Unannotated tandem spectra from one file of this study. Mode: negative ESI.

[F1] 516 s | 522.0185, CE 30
Top, 70-100%: [368.0058]
High, 30-70%: [277.9977 313.9954 408.0242]
Mid, 10-30%: [250.0028 292.0132 304.0134 328.0114 346.0229 348.0031 369.0093]
Low, 0-10%: [247.9649 324.0158 409.0277]

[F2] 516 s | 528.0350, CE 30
Top, 70-100%: [392.0593]
High, 30-70%: [216.0270 351.9415]
Mid, 10-30%: [393.0630]
Low, 0-10%: [112.9847 113.0233 174.9552 194.0450 217.0306 247.9645 284.0149 298.0305 352.9445]

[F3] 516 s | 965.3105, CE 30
Top, 70-100%: [451.1080]
High, 30-70%: [548.1243]
Mid, 10-30%: [336.0813 420.1497 433.0973 434.0802 566.1353]
Low, 0-10%: [283.1409 330.0341 354.0919 376.0756 452.1131 530.1133 549.1267]

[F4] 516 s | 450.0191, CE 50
Top, 70-100%: [216.0275]
Mid, 10-30%: [150.0557 172.0375 198.0169]
Low, 0-10%: [71.0133 93.0343 146.9610 149.0480 177.9602 180.9599 190.0481 194.0455 217.0310 250.0035]

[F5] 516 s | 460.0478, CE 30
Top, 70-100%: [216.0276]
High, 30-70%: [392.0596]
Low, 0-10%: [113.0241 150.0557 174.9557 175.0244 194.0457 217.0310 247.9648 393.0630]

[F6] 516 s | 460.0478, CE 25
Top, 70-100%: [216.0276 392.0595]
Mid, 10-30%: [393.0628]
Low, 0-10%: [113.0239 174.9556 188.9487 194.0455 217.0309 247.9648 324.9442 346.9607 364.9709]

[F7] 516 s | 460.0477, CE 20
Top, 70-100%: [392.0595]
Mid, 10-30%: [216.0275 393.0628]
Low, 0-10%: [188.9488]

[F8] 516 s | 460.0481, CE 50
Top, 70-100%: [216.0276]
High, 30-70%: [150.0559 198.0171]
Mid, 10-30%: [149.0480 172.0378]
Low, 0-10%: [71.0136 93.0343 121.0292 144.9591 146.9606 190.0482 194.0456 217.0309 247.9650]

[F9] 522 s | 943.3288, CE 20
Top, 70-100%: [526.1423]
Mid, 10-30%: [429.1261 527.1459 544.1527 925.3168 943.3265]
Low, 0-10%: [185.0568 314.0996 412.0994 446.1527 496.1682 508.1315 561.1788 926.3211]

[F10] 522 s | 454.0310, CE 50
Top, 70-100%: [250.0032]
Mid, 10-30%: [206.0132]
Low, 0-10%: [100.9538 112.9851 144.9590 194.9972 221.0128 231.9925 234.0080 251.0068 259.9875 277.9984 286.0032 304.0139]

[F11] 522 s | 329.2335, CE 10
Top, 70-100%: [329.2328]
Low, 0-10%: [162.0224 192.9283 260.9921 261.0287]

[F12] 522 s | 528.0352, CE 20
Top, 70-100%: [392.0592]
Mid, 10-30%: [351.9414 393.0627 460.0467]
Low, 0-10%: [112.9848 216.0271 284.0143 352.9442 374.0225 414.0411 461.0500]

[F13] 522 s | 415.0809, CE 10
Top, 70-100%: [415.0803]
High, 30-70%: [369.0747]
Low, 0-10%: [96.9595 368.0656 370.0776]

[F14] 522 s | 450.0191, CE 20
Top, 70-100%: [392.0594]
Mid, 10-30%: [216.0272 251.9603 273.9859 393.0627]
Low, 0-10%: [113.0235 174.9552 247.9643 252.9626 304.9133 313.9950 414.0413 450.0177]

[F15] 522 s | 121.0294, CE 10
Top, 70-100%: [121.0292]
Low, 0-10%: [120.0449 120.0562]

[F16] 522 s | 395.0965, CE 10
Top, 70-100%: [395.0960]
High, 30-70%: [337.1374]
Low, 0-10%: [190.9279 239.0157 258.9151 326.9031 338.1402]

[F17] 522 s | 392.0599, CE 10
Top, 70-100%: [392.0591]
Low, 0-10%: [216.0272 324.8824 324.9231 364.9709]

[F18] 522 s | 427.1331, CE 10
Top, 70-100%: [337.1375]
Mid, 10-30%: [338.1409]
Low, 0-10%: [315.1558 359.8702 427.1326]

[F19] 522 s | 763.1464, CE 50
Top, 70-100%: [216.0272]
Mid, 10-30%: [150.0554 194.0453 198.0166]
Low, 0-10%: [71.0131 89.0235 93.0339 113.0237 121.0285 149.0476 172.0372 190.0479 217.0306 247.9649]

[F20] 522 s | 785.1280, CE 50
Top, 70-100%: [150.0553]
High, 30-70%: [194.0453 216.0272]
Mid, 10-30%: [93.0339]
Low, 0-10%: [71.0129 85.0286 89.0236 113.0235 149.0473 151.0586 172.0369 195.0482 198.0168 247.9647]

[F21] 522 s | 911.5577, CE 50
Top, 70-100%: [83.0515]
High, 30-70%: [187.1100 212.1416 230.1521]
Mid, 10-30%: [81.0359 143.1199 169.0994 229.1680 297.1466 298.1890 357.2155 400.2568]
Low, 0-10%: [340.1884 382.2466]

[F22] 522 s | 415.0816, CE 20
Top, 70-100%: [369.0754]
High, 30-70%: [415.0811]
Mid, 10-30%: [370.0783]
Low, 0-10%: [116.9288 278.9147 335.0709 397.0707]

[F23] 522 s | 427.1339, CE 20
Top, 70-100%: [337.1384]
Mid, 10-30%: [338.1419]
Low, 0-10%: [291.8840 315.1560 364.0732 369.0755]

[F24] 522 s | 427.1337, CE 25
Top, 70-100%: [337.1384]
Mid, 10-30%: [315.1563 338.1419]
Low, 0-10%: [247.8940 291.8840 364.0736 369.0756]

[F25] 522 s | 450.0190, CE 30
Top, 70-100%: [216.0272]
High, 30-70%: [392.0596]
Mid, 10-30%: [251.9604]
Low, 0-10%: [113.0237 150.0555 174.9556 175.0244 194.0453 217.0310 235.9769 247.9644 273.9862 393.0632 405.0376]

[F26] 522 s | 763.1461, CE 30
Top, 70-100%: [216.0268 392.0591]
Mid, 10-30%: [194.0449 393.0625]
Low, 0-10%: [89.0232 112.9845 113.0231 150.0548 175.0236 217.0302 247.9643 370.0767]

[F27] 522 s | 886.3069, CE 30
Top, 70-100%: [469.1214]
High, 30-70%: [128.0363 257.0788]
Mid, 10-30%: [146.0469 181.0629 211.0370 239.0683 283.1422 340.0792 355.0788 372.1048 380.1576 470.1252 487.1312]

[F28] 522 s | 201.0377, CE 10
Top, 70-100%: [89.0240 201.0375]
Low, 0-10%: [90.0273 110.9694]

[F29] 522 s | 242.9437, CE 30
Top, 70-100%: [146.9612]
Mid, 10-30%: [174.9561]
Low, 0-10%: [88.9878 118.9663 147.9643 173.9258]

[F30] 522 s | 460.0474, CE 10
Top, 70-100%: [392.0592]
High, 30-70%: [460.0466]
Mid, 10-30%: [393.0625]
Low, 0-10%: [392.9658]

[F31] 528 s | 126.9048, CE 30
Top, 70-100%: [126.9047]
Low, 0-10%: [83.9306]

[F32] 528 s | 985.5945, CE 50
Top, 70-100%: [83.0516 187.1101]
High, 30-70%: [357.2154]
Mid, 10-30%: [81.0359 143.1203 169.0994 213.0893 229.1682 297.1468 339.2049]
Low, 0-10%: [151.0890 168.1155 170.0836 474.2944]

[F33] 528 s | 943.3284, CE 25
Top, 70-100%: [526.1423]
Mid, 10-30%: [128.0356 185.0570 296.0889 314.0995 412.0995 429.1261 508.1316 527.1459 544.1527]
Low, 0-10%: [211.0362 283.1413 322.0681 380.1577]

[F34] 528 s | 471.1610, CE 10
Top, 70-100%: [471.1599]
Low, 0-10%: [462.1549 462.6557]

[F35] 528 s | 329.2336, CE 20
Top, 70-100%: [329.2330]
Low, 0-10%: [89.0239 102.9329 146.9228 261.0289]

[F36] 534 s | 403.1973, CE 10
Top, 70-100%: [403.1963]
Low, 0-10%: [112.9847 199.0582 208.9526 267.0449 276.9396 289.8845 315.8809 334.8586 334.8774 334.8975 335.0343 335.9099 359.8767]

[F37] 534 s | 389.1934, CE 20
Top, 70-100%: [389.1927]
Low, 0-10%: [174.9563 254.8846 261.1457 276.8963 297.1457 315.1562 316.1594 320.8860 334.8695 371.1820]

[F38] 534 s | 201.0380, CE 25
Top, 70-100%: [89.0242]
Low, 0-10%: [90.0276 172.8856]

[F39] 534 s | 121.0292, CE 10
Top, 70-100%: [121.0291]
Low, 0-10%: [61.9878 76.9489]

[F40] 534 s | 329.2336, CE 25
Top, 70-100%: [329.2331]
Low, 0-10%: [89.0240 102.9329 146.9228 148.9798 173.8706 201.1129 261.0292]

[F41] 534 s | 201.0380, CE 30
Top, 70-100%: [89.0243]
Low, 0-10%: [90.0276 172.8856]

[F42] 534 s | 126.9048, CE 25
Top, 70-100%: [126.9047]
Low, 0-10%: [83.9305]

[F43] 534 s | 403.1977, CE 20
Top, 70-100%: [403.1968]
Low, 0-10%: [112.9851 113.0239 174.9556 198.9356 199.0217 199.0583 208.9532 231.9672 247.8932 266.8718 273.9089 274.0141 289.8852]

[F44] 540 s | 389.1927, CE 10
Top, 70-100%: [389.1920]
Low, 0-10%: [174.9555 320.8862]

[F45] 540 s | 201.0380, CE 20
Top, 70-100%: [89.0243]
Low, 0-10%: [90.0276 172.8857 201.0377]

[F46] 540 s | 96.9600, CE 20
Top, 70-100%: [96.9599]
Low, 0-10%: [78.9588 79.9572]

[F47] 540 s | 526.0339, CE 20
Top, 70-100%: [390.0582]
High, 30-70%: [432.0462]
Mid, 10-30%: [391.0612]
Low, 0-10%: [433.0492 458.0454 526.0330]

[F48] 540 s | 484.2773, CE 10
Top, 70-100%: [484.2763]

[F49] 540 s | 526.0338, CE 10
Top, 70-100%: [390.0581 526.0329]
High, 30-70%: [458.0454]
Mid, 10-30%: [391.0613 432.0463]
Low, 0-10%: [433.0492 459.0477]

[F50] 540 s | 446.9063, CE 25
Top, 70-100%: [174.9563]
High, 30-70%: [242.9436]
Low, 0-10%: [175.9592 231.9672 247.9645 249.9655 310.8709]

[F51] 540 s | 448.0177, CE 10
Top, 70-100%: [448.0169]
Mid, 10-30%: [390.0583]
Low, 0-10%: [174.9549 242.9427 312.8559 380.8820 380.9762 391.0612]

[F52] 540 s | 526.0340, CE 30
Top, 70-100%: [390.0583]
Mid, 10-30%: [391.0613]
Low, 0-10%: [310.1015 432.0457]

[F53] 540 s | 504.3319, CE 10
Top, 70-100%: [504.3310]
Low, 0-10%: [368.8898]

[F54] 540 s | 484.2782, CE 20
Top, 70-100%: [484.2772]
Low, 0-10%: [412.8634]

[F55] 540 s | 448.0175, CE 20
Top, 70-100%: [390.0582]
Mid, 10-30%: [391.0612 448.0169]

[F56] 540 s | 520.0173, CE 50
Top, 70-100%: [310.1017]
Mid, 10-30%: [240.0360 311.1050]
Low, 0-10%: [79.9569 112.9851 241.0397 278.1297 366.0589 390.0584 394.0534]

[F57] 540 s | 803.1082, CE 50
Top, 70-100%: [310.1015]
Mid, 10-30%: [240.0358 311.1047]
Low, 0-10%: [79.9567 278.1294 390.0585]

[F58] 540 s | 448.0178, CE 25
Top, 70-100%: [390.0582]
Mid, 10-30%: [391.0612]
Low, 0-10%: [272.0535 310.1011]

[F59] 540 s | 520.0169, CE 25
Top, 70-100%: [390.0581]
Mid, 10-30%: [391.0611 440.0591]
Low, 0-10%: [112.9847 180.9115 248.9597 310.1012 441.0618 520.0162]

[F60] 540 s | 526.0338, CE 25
Top, 70-100%: [390.0580]
Mid, 10-30%: [391.0611 432.0462]
Low, 0-10%: [433.0489]

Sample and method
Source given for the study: Homo sapiens
Project: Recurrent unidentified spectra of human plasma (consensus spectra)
